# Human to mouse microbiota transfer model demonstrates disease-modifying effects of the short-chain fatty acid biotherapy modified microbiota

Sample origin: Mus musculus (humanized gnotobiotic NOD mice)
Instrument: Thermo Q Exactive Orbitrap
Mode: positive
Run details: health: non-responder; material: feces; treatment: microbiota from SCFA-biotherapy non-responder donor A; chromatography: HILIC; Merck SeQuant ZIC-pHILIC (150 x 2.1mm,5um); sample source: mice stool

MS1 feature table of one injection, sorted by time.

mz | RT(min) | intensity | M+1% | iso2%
331.235 | 11.44 | 3.6e6 | 18 | -
331.100 | 11.44 | 2.5e6 | - | -
303.138 | 11.44 | 2.0e6 | - | -
277.139 | 11.44 | 2.0e6 | - | -
111.055 | 11.44 | 1.9e6 | - | -
344.092 | 11.44 | 1.6e6 | - | -
273.157 | 11.44 | 1.3e6 | - | -
290.159 | 11.44 | 1.1e6 | - | -
123.041 | 11.44 | 1.0e6 | - | -
111.044 | 11.45 | 4.8e6 | - | -
410.131 | 11.45 | 3.1e6 | - | -
186.088 | 11.45 | 2.7e6 | - | -
251.139 | 11.45 | 2.1e6 | - | -
210.113 | 11.47 | 1.2e6 | - | -
317.135 | 11.48 | 1.6e6 | - | -
173.067 | 11.48 | 1.2e6 | - | -
297.106 | 11.50 | 4.7e6 | - | -
434.166 | 11.50 | 3.6e6 | - | -
286.142 | 11.50 | 2.7e6 | - | -
188.056 | 11.50 | 1.6e6 | - | -
180.077 | 11.50 | 1.3e6 | - | -
431.178 | 11.50 | 1.2e6 | - | -
195.050 | 11.50 | 1.1e6 | - | -
290.087 | 11.50 | 1.1e6 | - | -
224.092 | 11.51 | 5.0e6 | 12 | -
380.156 | 11.51 | 3.3e6 | - | -
138.055 | 11.51 | 2.6e6 | - | -
219.087 | 11.51 | 2.0e6 | - | -
249.124 | 11.51 | 2.0e6 | - | -
391.188 | 11.51 | 1.6e6 | - | -
371.159 | 11.53 | 1.8e6 | - | -
243.134 | 11.53 | 1.4e6 | - | -
240.098 | 11.54 | 2.0e6 | - | -
382.162 | 11.54 | 1.5e6 | - | -
450.161 | 11.54 | 1.1e6 | - | -
231.134 | 11.54 | 1.1e6 | - | -
351.130 | 11.54 | 1.0e6 | - | -
276.144 | 11.56 | 4.9e6 | - | -
315.118 | 11.56 | 2.2e6 | - | -
415.172 | 11.56 | 1.3e6 | - | -
153.055 | 11.56 | 1.2e6 | - | -
282.096 | 11.56 | 9.9e5 | - | -
178.108 | 11.57 | 2.2e6 | - | -
197.054 | 11.59 | 3.2e6 | - | -
158.045 | 11.59 | 2.7e6 | - | -
225.087 | 11.59 | 2.1e6 | - | -
241.082 | 11.59 | 1.3e6 | - | -
188.071 | 11.60 | 4.4e6 | - | -
320.163 | 11.60 | 3.0e6 | 25 | -
293.114 | 11.60 | 2.5e6 | - | -
329.171 | 11.60 | 1.3e6 | - | -
237.087 | 11.62 | 1.0e6 | - | -
176.129 | 11.63 | 1.9e6 | - | -
233.113 | 11.63 | 1.7e6 | - | -
245.063 | 11.63 | 1.1e6 | - | -
287.074 | 11.63 | 1.1e6 | - | -
197.093 | 11.65 | 3.4e6 | - | -
414.202 | 11.65 | 3.1e6 | - | -
514.251 | 11.65 | 1.4e6 | - | -
768.390 | 11.65 | 1.3e6 | - | -
203.140 | 11.65 | 1.2e6 | - | -
329.135 | 11.65 | 1.1e6 | - | -
194.118 | 11.67 | 3.2e6 | - | -
211.106 | 11.67 | 3.0e6 | - | -
207.087 | 11.67 | 2.1e6 | - | -
140.082 | 11.67 | 1.1e6 | - | -
155.054 | 11.67 | 1.1e6 | - | -
239.090 | 11.67 | 1.0e6 | - | -
357.250 | 11.68 | 1.6e6 | - | -
296.161 | 11.68 | 1.2e6 | - | -
148.097 | 11.70 | 4.6e6 | - | -
329.085 | 11.70 | 3.2e6 | - | -
240.123 | 11.70 | 2.9e6 | - | -
767.889 | 11.70 | 1.8e6 | - | -
314.144 | 11.70 | 1.4e6 | - | -
171.066 | 11.70 | 1.4e6 | - | -
127.039 | 11.71 | 2.1e6 | - | -
434.227 | 11.71 | 1.6e6 | - | -
200.093 | 11.73 | 2.0e6 | - | -
361.245 | 11.73 | 1.2e6 | - | -
345.224 | 11.73 | 1.1e6 | - | -
184.109 | 11.74 | 3.1e6 | - | -
362.144 | 11.74 | 2.0e6 | - | -
310.177 | 11.74 | 1.7e6 | - | -
413.192 | 11.74 | 1.3e6 | - | -
356.134 | 11.74 | 1.1e6 | - | -
375.140 | 11.74 | 1.1e6 | - | -
394.169 | 11.74 | 1.0e6 | - | -
379.198 | 11.76 | 4.0e6 | - | -
206.045 | 11.77 | 2.8e6 | - | -
214.108 | 11.77 | 2.2e6 | - | -
499.203 | 11.77 | 1.2e6 | - | -
127.050 | 11.79 | 3.6e6 | - | -
306.119 | 11.80 | 4.2e6 | - | -
346.112 | 11.80 | 4.0e6 | - | -
278.161 | 11.80 | 1.2e6 | - | -
437.156 | 11.80 | 1.1e6 | - | -
264.109 | 11.82 | 4.1e6 | - | -
213.088 | 11.82 | 1.9e6 | - | -
778.879 | 11.82 | 9.9e5 | - | -
319.150 | 11.83 | 2.8e6 | - | -
227.114 | 11.83 | 1.7e6 | - | -
177.087 | 11.83 | 1.5e6 | - | -
331.162 | 11.85 | 3.8e6 | - | -
266.076 | 11.85 | 2.5e6 | - | -
202.119 | 11.85 | 2.1e6 | - | -
456.148 | 11.85 | 1.3e6 | - | -
351.176 | 11.85 | 1.2e6 | - | -
306.150 | 11.85 | 1.1e6 | - | -
310.091 | 11.86 | 1.7e6 | - | -
180.066 | 11.88 | 1.1e6 | - | -
279.108 | 11.89 | 2.1e6 | - | -
272.149 | 11.89 | 1.7e6 | - | -
222.055 | 11.89 | 1.3e6 | - | -
230.139 | 11.91 | 4.9e6 | 12 | -
112.051 | 11.91 | 3.4e6 | - | -
267.098 | 11.91 | 1.9e6 | - | -
198.124 | 11.91 | 1.9e6 | - | -
502.292 | 11.91 | 1.0e6 | - | -
386.156 | 11.92 | 3.1e6 | - | -
355.148 | 11.92 | 2.9e6 | - | -
319.100 | 11.94 | 4.3e6 | - | -
228.098 | 11.94 | 3.7e6 | - | -
301.139 | 11.94 | 1.7e6 | - | -
323.161 | 11.94 | 1.6e6 | - | -
188.038 | 11.94 | 1.4e6 | - | -
216.087 | 11.95 | 3.9e6 | - | -
263.112 | 11.95 | 2.6e6 | - | -
145.047 | 11.95 | 2.0e6 | - | -
289.207 | 11.95 | 1.7e6 | - | -
302.122 | 11.95 | 1.5e6 | - | -
266.113 | 11.95 | 1.4e6 | - | -
331.129 | 11.95 | 1.4e6 | - | -
323.124 | 11.95 | 1.3e6 | - | -
313.152 | 11.95 | 1.2e6 | - | -
400.178 | 11.95 | 1.0e6 | - | -
264.145 | 11.97 | 1.6e6 | - | -
234.078 | 11.98 | 4.4e6 | - | -
183.066 | 11.98 | 1.6e6 | - | -
383.193 | 11.98 | 1.4e6 | - | -
312.144 | 12.00 | 1.3e6 | - | -
417.199 | 12.00 | 1.2e6 | - | -
338.137 | 12.00 | 1.1e6 | - | -
201.124 | 12.00 | 1.0e6 | - | -
211.072 | 12.01 | 5.1e6 | - | -
246.097 | 12.01 | 4.6e6 | - | -
347.125 | 12.01 | 2.9e6 | - | -
427.183 | 12.01 | 2.9e6 | - | -
154.050 | 12.01 | 1.4e6 | - | -
311.158 | 12.01 | 1.1e6 | - | -
144.077 | 12.03 | 2.3e6 | - | -
168.102 | 12.03 | 1.7e6 | - | -
218.139 | 12.03 | 1.7e6 | - | -
165.055 | 12.03 | 1.5e6 | - | -
285.054 | 12.03 | 1.3e6 | - | -
293.150 | 12.03 | 1.3e6 | - | -
185.064 | 12.05 | 4.9e6 | - | -
273.107 | 12.05 | 4.2e6 | - | -
304.138 | 12.05 | 3.7e6 | - | -
209.139 | 12.05 | 1.2e6 | - | -
332.193 | 12.06 | 1.8e6 | - | -
213.124 | 12.08 | 2.8e6 | - | -
217.155 | 12.08 | 1.4e6 | - | -
385.123 | 12.08 | 1.3e6 | - | -
253.082 | 12.08 | 1.1e6 | - | -
170.093 | 12.09 | 2.6e6 | - | -
289.176 | 12.09 | 2.4e6 | - | -
325.140 | 12.09 | 2.4e6 | - | -
209.093 | 12.09 | 1.0e6 | - | -
168.066 | 12.11 | 5.1e6 | - | -
363.140 | 12.11 | 3.3e6 | - | -
243.107 | 12.11 | 2.6e6 | - | -
240.143 | 12.11 | 2.2e6 | - | -
313.176 | 12.11 | 1.3e6 | - | -
246.060 | 12.11 | 1.2e6 | - | -
284.136 | 12.11 | 1.1e6 | - | -
209.054 | 12.11 | 1.0e6 | - | -
399.185 | 12.12 | 2.3e6 | - | -
380.182 | 12.12 | 1.7e6 | - | -
304.187 | 12.12 | 1.0e6 | - | -
360.128 | 12.12 | 1.0e6 | - | -
295.091 | 12.12 | 1.0e6 | - | -
187.072 | 12.14 | 4.3e6 | - | -
133.117 | 12.14 | 1.5e6 | - | -
169.061 | 12.14 | 1.0e6 | - | -
281.150 | 12.15 | 2.8e6 | - | -
344.133 | 12.15 | 2.2e6 | - | -
389.240 | 12.15 | 1.4e6 | - | -
389.211 | 12.15 | 1.4e6 | - | -
358.148 | 12.15 | 1.1e6 | - | -
279.132 | 12.17 | 2.9e6 | - | -
368.191 | 12.17 | 1.5e6 | - | -
433.039 | 12.17 | 1.4e6 | - | -
404.166 | 12.17 | 1.4e6 | - | -
338.144 | 12.17 | 1.1e6 | - | -
303.155 | 12.17 | 1.1e6 | - | -
519.740 | 12.17 | 1.0e6 | - | -
173.043 | 12.18 | 3.2e6 | - | -
296.114 | 12.18 | 2.4e6 | - | -
235.109 | 12.18 | 1.9e6 | - | -
